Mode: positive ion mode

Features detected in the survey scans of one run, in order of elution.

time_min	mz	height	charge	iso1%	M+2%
8.83	149.928	1.8e1	-	-	-
8.83	103.966	9.1e0	-	-	-
8.84	185.988	2.1e1	-	-	-
8.84	100.080	9.5e0	-	-	-
8.86	185.924	2.9e1	-	-	-
8.88	236.938	1.1e1	-	-	-
8.88	106.909	8.1e0	-	-	-
8.88	246.886	6.9e0	-	-	-
8.88	100.350	6.1e0	-	-	-
8.88	101.270	6.1e0	-	-	-
8.89	160.076	2.6e1	-	-	-
8.89	126.965	1.8e1	-	-	-
8.89	156.965	1.5e1	-	-	-
8.91	189.928	1.9e1	-	-	-
8.91	116.969	1.9e1	-	-	-
8.93	157.999	2.2e1	-	-	-
8.93	102.506	1.9e1	-	-	-
8.93	113.013	1.1e1	-	-	-
8.95	100.955	2.4e1	-	-	-
8.95	147.940	2.3e1	-	-	-
8.96	100.959	2.9e1	-	-	-
8.96	114.973	1.5e1	-	-	-
8.96	250.854	8.1e0	-	-	-
8.96	153.130	7.2e0	-	-	-
8.98	258.885	1.8e1	-	-	-
8.98	306.889	1.4e1	-	-	-
8.98	128.027	8.1e0	-	-	-
9.00	297.085	1.8e1	-	-	-
9.00	185.982	1.6e1	-	-	-
9.01	159.964	1.4e1	-	-	-
9.01	100.363	6.1e0	-	-	-
9.03	130.966	2.4e1	-	-	-
9.03	291.881	1.8e1	-	-	-
9.03	171.145	9.1e0	-	-	-
9.03	100.281	8.7e0	-	-	-
9.03	292.861	5.1e0	-	-	-
9.05	189.922	2.6e1	-	-	-
9.05	178.989	2.3e1	-	-	-
9.05	119.956	2.1e1	-	-	-
9.05	391.280	1.5e1	-	-	-
9.05	133.935	7.1e0	-	-	-
9.06	425.127	2.3e1	-	-	-
9.06	244.879	1.0e1	-	-	-
9.06	324.039	7.1e0	-	-	-
9.08	490.102	2.2e1	-	-	-
9.08	298.860	1.0e1	-	-	-
9.10	185.920	3.1e1	-	-	-
9.10	241.879	3.0e1	-	-	-
9.10	184.926	2.5e1	-	-	-
9.10	369.169	2.4e1	-	-	-
9.10	118.962	1.3e1	-	-	-
9.10	147.070	9.9e0	-	-	-
9.12	288.286	2.1e1	-	-	-
9.12	185.988	1.6e1	-	-	-
9.13	135.972	2.5e1	-	-	-
9.13	102.009	1.2e1	-	-	-
9.15	111.518	2.9e1	-	-	-
9.17	108.515	2.0e1	-	-	-
9.17	119.050	8.1e0	-	-	-
9.18	147.067	1.5e1	-	-	-
9.18	149.021	1.2e1	-	-	-
9.18	223.990	1.0e1	-	-	-
9.20	222.048	2.9e1	-	-	-
9.20	482.096	2.1e1	-	-	-
9.20	172.972	1.6e1	-	-	-
9.20	251.016	1.3e1	-	-	-
9.20	100.092	6.1e0	-	-	-
9.20	407.781	6.1e0	-	-	-
9.22	202.984	2.0e1	-	-	-
9.22	471.244	1.8e1	-	-	-
9.22	415.131	1.6e1	-	-	-
9.22	386.184	1.4e1	-	-	-
9.22	183.922	1.3e1	-	-	-
9.22	194.997	1.2e1	-	-	-
9.22	159.968	1.1e1	-	-	-
9.23	119.956	2.2e1	-	-	-
9.23	101.069	1.9e1	-	-	-
9.23	117.930	1.5e1	-	-	-
9.23	591.019	1.4e1	-	-	-
9.23	161.966	8.9e0	-	-	-
9.23	146.956	8.7e0	-	-	-
9.23	247.879	6.4e0	-	-	-
9.25	135.966	2.3e1	-	-	-
9.25	179.991	1.0e1	-	-	-
9.25	102.958	8.1e0	-	-	-
9.27	113.013	1.8e1	-	-	-
9.27	124.960	1.7e1	-	-	-
9.27	100.343	1.0e1	-	-	-
9.27	236.935	9.1e0	-	-	-
9.29	295.878	1.1e1	-	-	-
9.29	165.981	8.1e0	-	-	-
9.30	304.853	9.8e0	-	-	-
9.32	126.968	1.5e1	-	-	-
9.32	108.908	7.1e0	-	-	-
9.34	112.956	2.8e1	-	-	-
9.34	103.960	1.1e1	-	-	-
9.34	223.060	1.0e1	-	-	-
9.34	236.935	9.1e0	-	-	-
9.34	100.068	6.9e0	-	-	-
9.35	181.926	2.3e1	-	-	-
9.35	183.927	1.9e1	-	-	-
9.35	295.887	1.3e1	-	-	-
9.37	110.977	1.3e1	-	-	-
9.37	153.126	1.2e1	-	-	-
9.37	111.969	9.0e0	-	-	-
9.37	144.958	7.2e0	-	-	-
9.39	281.050	1.4e1	-	-	-
9.39	284.903	1.0e1	-	-	-
9.39	183.970	6.1e0	-	-	-
9.40	202.422	7.1e0	-	-	-
9.42	100.956	2.8e1	-	-	-
9.42	128.954	2.2e1	-	-	-
9.42	155.002	1.0e1	-	-	-
9.44	101.067	1.3e1	-	-	-
9.46	297.080	1.9e1	-	-	-
9.46	157.999	1.3e1	-	-	-
9.46	106.519	6.1e0	-	-	-
9.47	108.908	9.0e0	-	-	-
9.47	102.010	8.6e0	-	-	-
9.47	195.908	6.1e0	-	-	-
9.49	159.965	1.6e1	-	-	-
9.49	260.891	9.1e0	-	-	-
9.51	183.921	1.5e1	-	-	-
9.51	223.988	1.3e1	-	-	-
9.51	202.422	7.1e0	-	-	-
9.52	174.952	1.1e1	-	-	-
9.54	149.935	2.1e1	-	-	-
9.54	158.001	1.9e1	-	-	-
9.56	112.960	2.5e1	-	-	-
9.56	155.966	1.0e1	-	-	-
9.56	142.951	9.7e0	-	-	-
9.57	223.069	8.1e0	-	-	-
9.59	111.518	2.6e1	-	-	-
9.61	121.954	7.1e0	-	-	-
9.61	286.845	4.1e0	-	-	-
9.63	181.921	2.3e1	-	-	-
9.63	106.906	1.2e1	-	-	-
9.63	147.955	1.2e1	-	-	-
9.63	106.519	6.1e0	-	-	-
9.64	135.973	2.3e1	-	-	-
9.64	109.968	1.4e1	-	-	-
9.64	285.850	9.2e0	-	-	-
9.66	144.987	6.1e0	-	-	-
9.68	114.964	2.8e1	-	-	-
9.68	252.855	1.3e1	-	-	-
9.68	110.956	1.0e1	-	-	-
9.68	253.895	5.1e0	-	-	-
9.69	112.956	2.2e1	-	-	-
9.69	108.961	2.1e1	-	-	-
9.69	102.506	2.1e1	-	-	-
9.69	112.515	1.3e1	-	-	-
9.71	108.515	2.0e1	-	-	-
9.71	128.956	1.9e1	-	-	-
9.71	101.095	1.3e1	-	-	-
9.71	211.428	1.2e1	-	-	-
9.71	113.015	1.0e1	-	-	-
9.71	144.965	6.7e0	-	-	-
9.73	245.873	2.1e1	-	-	-
9.73	195.909	5.1e0	-	-	-
9.73	108.020	5.1e0	-	-	-
9.74	128.952	2.5e1	-	-	-
9.74	108.906	8.1e0	-	-	-
9.76	135.968	2.7e1	-	-	-
9.76	189.924	1.8e1	-	-	-
9.76	116.967	1.7e1	-	-	-
9.76	144.987	6.1e0	-	-	-
9.78	185.921	2.8e1	-	-	-
9.78	109.514	8.1e0	-	-	-
9.80	114.967	2.4e1	-	-	-
9.80	184.927	2.2e1	-	-	-
9.81	297.077	2.0e1	-	-	-
9.83	142.992	2.4e1	-	-	-
9.83	174.953	7.1e0	-	-	-
9.85	100.214	1.1e1	-	-	-
9.85	108.903	1.1e1	-	-	-
9.85	188.983	7.1e0	-	-	-
9.85	170.102	5.1e0	-	-	-
9.86	149.931	2.5e1	-	-	-
9.86	245.876	1.7e1	-	-	-
9.88	100.957	3.0e1	-	-	-
9.88	185.987	1.6e1	-	-	-
9.88	250.858	1.2e1	-	-	-
9.88	260.884	1.0e1	-	-	-
9.90	153.125	2.1e1	-	-	-
9.90	155.004	1.2e1	-	-	-
9.90	106.905	8.1e0	-	-	-
9.90	282.906	8.1e0	-	-	-
9.90	256.852	7.1e0	-	-	-
9.90	123.974	4.1e0	-	-	-
9.91	125.962	3.1e1	-	-	-
9.91	112.959	2.8e1	-	-	-
9.91	308.893	5.1e0	-	-	-
9.93	101.072	1.3e1	-	-	-
9.93	102.009	1.1e1	-	-	-
9.93	111.968	1.0e1	-	-	-
9.95	209.189	2.4e1	-	-	-
9.95	128.029	8.1e0	-	-	-
9.95	165.982	5.1e0	-	-	-
9.97	119.957	2.4e1	-	-	-
9.97	313.896	1.5e1	-	-	-
9.97	298.871	1.2e1	-	-	-
9.97	391.285	1.1e1	-	-	-
9.97	149.023	8.7e0	-	-	-
9.98	147.933	2.7e1	-	-	-
9.98	100.928	7.5e0	-	-	-
10.00	313.902	1.4e1	-	-	-
10.00	291.883	1.2e1	-	-	-
10.00	106.903	1.1e1	-	-	-
10.00	223.058	9.1e0	-	-	-
10.03	241.879	2.6e1	-	-	-
10.03	181.925	2.2e1	-	-	-
10.03	189.928	1.8e1	-	-	-
10.03	108.513	1.7e1	-	-	-
10.05	183.922	1.7e1	-	-	-
10.05	223.063	1.1e1	-	-	-
10.07	133.930	1.2e1	-	-	-
10.08	114.961	2.6e1	-	-	-
10.08	250.861	1.6e1	-	-	-
10.08	156.990	1.2e1	-	-	-
10.08	101.074	1.2e1	-	-	-
10.08	304.865	1.0e1	-	-	-
10.10	149.935	2.3e1	-	-	-
10.10	179.989	1.1e1	-	-	-
10.10	171.149	9.1e0	-	-	-
10.12	184.924	3.0e1	-	-	-
10.12	185.922	2.9e1	-	-	-
10.12	281.044	1.3e1	-	-	-
10.12	211.426	9.1e0	-	-	-
10.14	112.958	2.6e1	-	-	-
10.14	244.880	1.3e1	-	-	-
10.15	114.966	2.4e1	-	-	-
10.15	108.962	2.2e1	-	-	-
10.15	153.960	2.0e1	-	-	-
10.15	267.900	1.5e1	-	-	-
10.17	102.007	1.1e1	-	-	-
10.17	124.963	9.1e0	-	-	-
10.19	109.512	9.1e0	-	-	-
10.20	181.922	2.2e1	-	-	-
10.22	128.030	1.4e1	-	-	-
10.24	135.114	2.1e1	-	-	-
10.24	100.437	1.2e1	-	-	-
10.24	133.935	9.3e0	-	-	-
10.24	195.996	7.1e0	-	-	-
10.25	313.903	1.3e1	-	-	-
10.25	297.241	1.2e1	-	-	-
10.27	184.922	2.1e1	-	-	-
10.27	116.963	1.8e1	-	-	-
10.27	155.002	1.4e1	-	-	-
10.29	130.966	1.2e1	-	-	-
10.29	346.291	1.2e1	-	-	-
10.29	106.908	1.1e1	-	-	-
10.31	103.960	1.7e1	-	-	-
10.31	185.982	1.3e1	-	-	-
10.31	102.009	8.2e0	-	-	-
10.31	100.924	6.2e0	-	-	-
10.32	191.178	1.9e1	-	-	-
10.32	128.955	1.8e1	-	-	-
10.32	116.969	1.5e1	-	-	-
10.32	112.515	1.3e1	-	-	-
10.32	186.920	1.2e1	-	-	-
10.32	244.880	1.1e1	-	-	-
10.32	272.875	1.1e1	-	-	-
10.32	236.938	7.1e0	-	-	-
10.32	101.655	4.1e0	-	-	-
10.34	101.069	2.3e1	-	-	-
10.34	111.119	1.7e1	-	-	-
10.37	281.048	1.5e1	-	-	-
10.37	189.925	1.4e1	-	-	-
10.37	149.019	1.0e1	-	-	-
10.39	223.062	9.1e0	-	-	-
10.39	161.967	8.1e0	-	-	-
10.39	100.127	6.3e0	-	-	-
10.42	460.220	5.1e0	-	-	-
10.44	147.937	3.1e1	-	-	-
10.44	128.030	1.2e1	-	-	-
10.44	118.958	1.0e1	-	-	-
10.44	100.672	4.1e0	-	-	-
10.46	125.965	2.8e1	-	-	-
10.46	106.903	8.8e0	-	-	-
10.48	185.986	1.5e1	-	-	-
10.48	156.987	1.5e1	-	-	-
10.48	252.856	1.2e1	-	-	-
10.49	116.966	1.4e1	-	-	-
10.49	215.890	6.1e0	-	-	-
10.51	171.148	1.2e1	-	-	-
10.51	259.889	5.1e0	-	-	-
10.53	114.962	2.7e1	-	-	-
10.53	391.284	2.0e1	-	-	-
10.53	144.960	1.4e1	-	-	-
10.53	158.002	1.4e1	-	-	-
10.53	159.964	1.3e1	-	-	-
10.54	109.971	1.9e1	-	-	-
10.54	176.957	9.1e0	-	-	-
10.54	174.959	8.1e0	-	-	-
10.54	155.969	8.1e0	-	-	-
10.56	182.962	3.1e1	-	-	-
10.56	108.908	1.2e1	-	-	-
10.58	126.969	1.3e1	-	-	-
10.58	100.080	9.8e0	-	-	-
10.58	225.873	5.1e0	-	-	-
10.59	154.966	2.9e1	-	-	-
10.59	119.960	2.1e1	-	-	-
10.61	313.905	1.5e1	-	-	-
10.61	186.917	1.4e1	-	-	-
10.61	283.848	8.1e0	-	-	-
10.61	100.059	4.6e0	-	-	-
10.61	202.416	4.1e0	-	-	-
10.63	368.293	1.7e1	-	-	-
10.63	111.972	1.1e1	-	-	-
10.65	118.958	1.4e1	-	-	-
10.66	128.032	1.3e1	-	-	-
10.66	267.894	1.3e1	-	-	-
10.66	370.800	6.1e0	-	-	-
10.68	108.903	1.3e1	-	-	-
10.68	155.971	9.1e0	-	-	-
10.68	100.045	8.1e0	-	-	-
10.68	199.183	4.1e0	-	-	-
10.70	147.934	2.2e1	-	-	-
10.70	157.998	1.8e1	-	-	-
10.70	391.272	1.7e1	-	-	-
10.70	124.959	1.3e1	-	-	-
10.70	111.969	1.2e1	-	-	-
10.71	108.962	1.6e1	-	-	-
10.71	183.925	1.5e1	-	-	-
10.71	106.907	9.1e0	-	-	-
10.75	185.984	1.3e1	-	-	-
10.76	102.506	2.6e1	-	-	-
10.76	126.966	1.0e1	-	-	-
10.76	103.966	9.2e0	-	-	-
10.78	179.067	9.1e0	-	-	-
10.78	131.969	8.1e0	-	-	-
10.78	135.934	6.9e0	-	-	-
10.80	184.923	2.5e1	-	-	-
10.80	189.924	1.8e1	-	-	-
10.80	144.984	8.9e0	-	-	-
10.80	160.949	4.1e0	-	-	-
10.82	142.958	8.7e0	-	-	-
10.82	100.082	6.1e0	-	-	-
10.83	297.082	2.5e1	-	-	-
10.83	100.474	8.2e0	-	-	-
10.85	112.957	1.2e1	-	-	-
10.85	202.127	1.2e1	-	-	-
10.85	266.886	1.1e1	-	-	-
10.85	133.933	7.8e0	-	-	-
10.85	400.772	4.8e0	-	-	-
10.87	181.925	2.7e1	-	-	-
10.87	185.927	2.7e1	-	-	-
10.87	119.958	2.5e1	-	-	-
10.87	391.279	1.9e1	-	-	-
10.87	118.961	1.0e1	-	-	-
10.87	223.988	9.1e0	-	-	-
10.87	165.978	8.1e0	-	-	-
10.88	313.901	1.8e1	-	-	-
10.88	271.878	6.2e0	-	-	-
10.88	282.224	6.1e0	-	-	-
10.88	100.193	4.1e0	-	-	-
10.90	100.957	3.2e1	-	-	-
10.90	135.969	2.6e1	-	-	-
10.90	171.146	9.1e0	-	-	-
10.92	159.967	1.3e1	-	-	-
10.92	202.424	5.1e0	-	-	-
10.93	182.959	3.0e1	-	-	-
10.93	109.972	2.0e1	-	-	-
10.93	149.024	7.1e0	-	-	-
10.95	111.518	2.3e1	-	-	-
10.95	149.933	2.1e1	-	-	-
10.95	128.951	1.7e1	-	-	-
10.95	156.987	1.4e1	-	-	-
10.95	113.016	1.3e1	-	-	-
10.95	101.734	4.1e0	-	-	-
10.97	124.961	1.3e1	-	-	-
10.97	158.003	1.3e1	-	-	-
10.97	108.907	1.0e1	-	-	-
10.97	121.960	6.1e0	-	-	-
10.97	101.438	6.1e0	-	-	-
10.99	155.001	1.0e1	-	-	-
11.00	250.861	1.4e1	-	-	-
11.00	223.978	1.1e1	-	-	-
11.00	483.735	3.0e0	-	-	-
11.02	159.962	1.1e1	-	-	-
11.02	289.841	8.1e0	-	-	-
11.02	101.192	8.1e0	-	-	-
11.02	110.970	7.1e0	-	-	-
11.02	389.826	3.0e0	-	-	-
11.04	241.881	2.2e1	-	-	-
11.04	149.939	2.0e1	-	-	-
11.04	111.969	1.4e1	-	-	-
11.04	281.047	1.2e1	-	-	-
11.04	161.968	1.1e1	-	-	-
11.05	174.959	1.4e1	-	-	-
11.05	178.992	1.4e1	-	-	-
11.05	391.286	1.1e1	-	-	-
11.07	674.588	4.1e0	-	-	-
11.09	109.964	1.4e1	-	-	-
11.09	128.029	1.0e1	-	-	-
11.10	144.964	1.1e1	-	-	-
11.10	247.880	4.1e0	-	-	-
11.12	100.958	2.8e1	-	-	-
11.12	272.883	1.2e1	-	-	-
11.12	146.959	1.0e1	-	-	-
